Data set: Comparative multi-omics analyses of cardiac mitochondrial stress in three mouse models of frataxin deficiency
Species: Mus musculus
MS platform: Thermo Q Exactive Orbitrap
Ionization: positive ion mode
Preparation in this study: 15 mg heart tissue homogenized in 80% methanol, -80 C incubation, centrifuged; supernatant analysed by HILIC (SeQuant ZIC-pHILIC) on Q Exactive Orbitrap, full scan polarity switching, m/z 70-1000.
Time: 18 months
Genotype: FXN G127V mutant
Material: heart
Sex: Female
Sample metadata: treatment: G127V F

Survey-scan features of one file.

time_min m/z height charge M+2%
7.53 114.070 3.4e4 - -
7.53 420.971 3.2e4 - -
7.53 179.082 2.9e4 - -
7.55 104.992 1.9e5 - -
7.55 128.954 1.4e5 - -
7.55 247.004 1.3e5 1 20
7.55 339.018 1.3e5 - -
7.55 179.995 8.3e4 - -
7.55 379.995 6.0e4 - -
7.55 254.997 5.8e4 - -
7.55 197.009 4.5e4 - -
7.55 344.985 4.4e4 - -
7.55 340.997 2.9e4 - -
7.55 282.014 2.7e4 - -
7.55 322.990 2.6e4 - -
7.55 221.021 2.6e4 - -
7.55 302.974 2.5e4 - -
7.57 338.968 4.9e4 - -
7.57 220.971 3.2e4 - -
7.59 416.213 9.5e4 - -
7.62 196.108 1.9e5 - -
7.62 181.020 5.1e4 - -
7.62 114.063 2.9e4 - -
7.64 151.087 8.6e4 - -
7.64 178.086 6.0e4 - -
7.64 291.030 4.9e4 - -
7.64 174.113 4.8e4 - -
7.64 138.051 3.7e4 - -
7.64 189.124 3.1e4 - -
7.64 275.160 3.0e4 - -
7.64 83.063 2.6e4 - -
7.64 265.052 2.5e4 - -
7.66 141.066 1.6e5 - -
7.66 307.008 7.1e4 - -
7.66 160.037 4.7e4 - -
7.66 138.061 3.7e4 - -
7.66 165.066 2.7e4 - -
7.68 230.140 1.0e5 - -
7.68 192.102 7.0e4 - -
7.68 229.139 5.1e4 - -
7.68 326.040 5.0e4 - -
7.68 114.070 4.3e4 - -
7.68 111.092 3.8e4 - -
7.68 135.092 3.3e4 - -
7.68 180.079 2.7e4 - -
7.68 228.072 2.6e4 - -
7.68 210.113 2.6e4 - -
7.70 266.031 1.5e5 - -
7.70 250.054 1.1e5 - -
7.70 259.102 8.8e4 - -
7.70 165.114 6.2e4 - -
7.70 149.019 5.2e4 - -
7.70 247.067 4.1e4 - -
7.70 145.097 3.9e4 - -
7.70 367.017 3.8e4 - -
7.70 96.064 3.6e4 - -
7.70 342.018 3.3e4 - -
7.70 325.047 3.0e4 - -
7.70 199.108 2.9e4 - -
7.70 130.061 2.8e4 - -
7.72 194.103 3.5e5 - -
7.72 176.092 1.7e5 - -
7.72 292.176 1.5e5 - -
7.72 342.061 1.1e5 - -
7.72 326.083 9.3e4 - -
7.72 158.081 7.4e4 - -
7.72 249.061 6.4e4 - -
7.72 159.092 5.1e4 - -
7.72 424.064 4.0e4 - -
7.72 284.030 3.3e4 - -
7.72 309.070 3.0e4 - -
7.74 487.179 1.4e5 1 -
7.74 146.060 1.3e5 - -
7.74 303.065 8.2e4 - -
7.74 180.102 6.6e4 - -
7.74 170.060 4.0e4 - -
7.74 150.052 3.7e4 - -
7.77 282.049 9.2e4 - -
7.77 144.081 9.0e4 - -
7.77 383.088 5.6e4 - -
7.77 287.088 5.2e4 - -
7.77 509.161 4.0e4 - -
7.77 314.009 3.0e4 - -
7.77 299.119 3.0e4 - -
7.77 392.095 2.6e4 - -
7.79 302.146 3.1e5 1 -
7.79 138.092 1.6e5 - -
7.79 246.095 1.1e5 - -
7.79 123.092 9.1e4 - -
7.79 194.085 7.7e4 - -
7.79 248.027 7.4e4 - -
7.79 118.065 6.3e4 - -
7.79 186.996 4.0e4 - -
7.79 288.093 3.4e4 - -
7.79 365.128 3.4e4 - -
7.79 282.014 3.0e4 - -
7.79 208.133 2.7e4 - -
7.79 132.081 2.6e4 - -
7.81 220.118 3.2e5 1 -
7.81 232.049 1.7e5 - -
7.81 104.053 1.6e5 - -
7.81 254.031 9.8e4 - -
7.81 151.058 4.7e4 - -
7.81 207.124 2.7e4 - -
7.83 180.033 2.9e5 - -
7.83 224.113 1.3e5 - -
7.83 289.053 1.2e5 - -
7.83 270.058 1.1e5 - -
7.83 194.022 6.9e4 - -
7.83 304.070 4.4e4 - -
7.83 352.012 4.0e4 - -
7.83 163.050 4.0e4 - -
7.83 144.138 3.3e4 - -
7.83 338.968 2.7e4 - -
7.83 173.092 2.6e4 - -
7.85 311.035 1.2e5 - -
7.85 295.058 4.9e4 - -
7.85 273.076 4.1e4 - -
7.85 223.996 3.4e4 - -
7.85 146.981 3.4e4 - -
7.85 147.092 3.0e4 - -
7.85 239.128 3.0e4 - -
7.85 196.035 2.8e4 - -
7.85 222.066 2.7e4 - -
7.87 103.123 6.6e4 - -
7.87 150.078 4.6e4 - -
7.87 145.134 4.1e4 - -
7.87 270.009 3.7e4 - -
7.87 153.090 3.3e4 - -
7.87 114.063 3.1e4 - -
7.87 197.009 3.1e4 - -
7.87 195.088 2.8e4 - -
7.89 207.081 9.5e4 - -
7.89 172.120 5.0e4 - -
7.89 160.108 4.3e4 - -
7.89 117.114 3.7e4 - -
7.89 123.079 3.7e4 - -
7.89 148.133 3.5e4 - -
7.92 186.149 2.5e4 - -
7.94 168.066 5.6e4 - -
7.94 178.086 2.6e4 - -
7.96 201.052 2.2e5 1 -
7.96 129.102 1.7e5 - -
7.96 377.142 5.9e4 - -
7.96 188.128 5.6e4 - -
7.96 114.070 3.5e4 - -
7.96 223.035 3.2e4 - -
7.96 75.055 2.8e4 - -
7.96 198.011 2.5e4 - -
7.98 282.120 2.0e5 - -
7.98 372.187 1.9e5 1 -
7.98 195.012 5.8e4 - -
7.98 327.008 3.5e4 - -
7.98 245.017 3.1e4 - -
7.98 295.063 2.9e4 - -
7.98 140.011 2.6e4 - -
8.00 200.122 1.2e5 - -
8.00 277.015 7.4e4 - -
8.00 368.978 4.7e4 - -
8.00 303.073 4.6e4 - -
8.00 327.018 3.9e4 - -
8.00 330.060 3.7e4 - -
8.00 141.048 3.7e4 - -
8.00 282.026 3.0e4 - -
8.00 188.092 2.6e4 - -
8.00 80.948 2.6e4 - -
8.02 243.060 7.0e4 - -
8.02 133.072 3.9e4 - -
8.04 244.112 2.5e5 1 -
8.04 205.105 1.9e5 - -
8.04 302.117 5.7e4 - -
8.06 160.133 1.2e5 - -
8.06 193.119 1.2e5 - -
8.06 145.072 7.6e4 - -
8.06 328.002 5.2e4 - -
8.06 259.123 4.1e4 - -
8.06 198.124 3.2e4 - -
8.06 266.093 3.1e4 - -
8.08 239.139 3.7e4 - -
8.08 283.123 2.7e4 - -
8.08 269.081 2.6e4 - -
8.10 120.102 2.1e5 - -
8.10 84.081 7.2e4 - -
8.10 228.090 5.7e4 - -
8.10 230.034 5.6e4 - -
8.10 211.039 5.0e4 - -
8.10 339.133 4.2e4 - -
8.10 114.070 3.2e4 - -
8.10 358.012 3.0e4 - -
8.10 413.022 2.7e4 - -
8.12 252.066 5.7e4 - -
8.12 172.133 5.3e4 - -
8.12 217.105 3.1e4 - -
8.12 250.981 3.1e4 - -
8.12 227.061 2.9e4 - -
8.15 236.038 2.6e5 1 18
8.15 252.016 2.4e5 1 -
8.15 383.012 9.5e4 - -
8.15 353.051 8.3e4 - -
8.15 398.989 6.1e4 - -
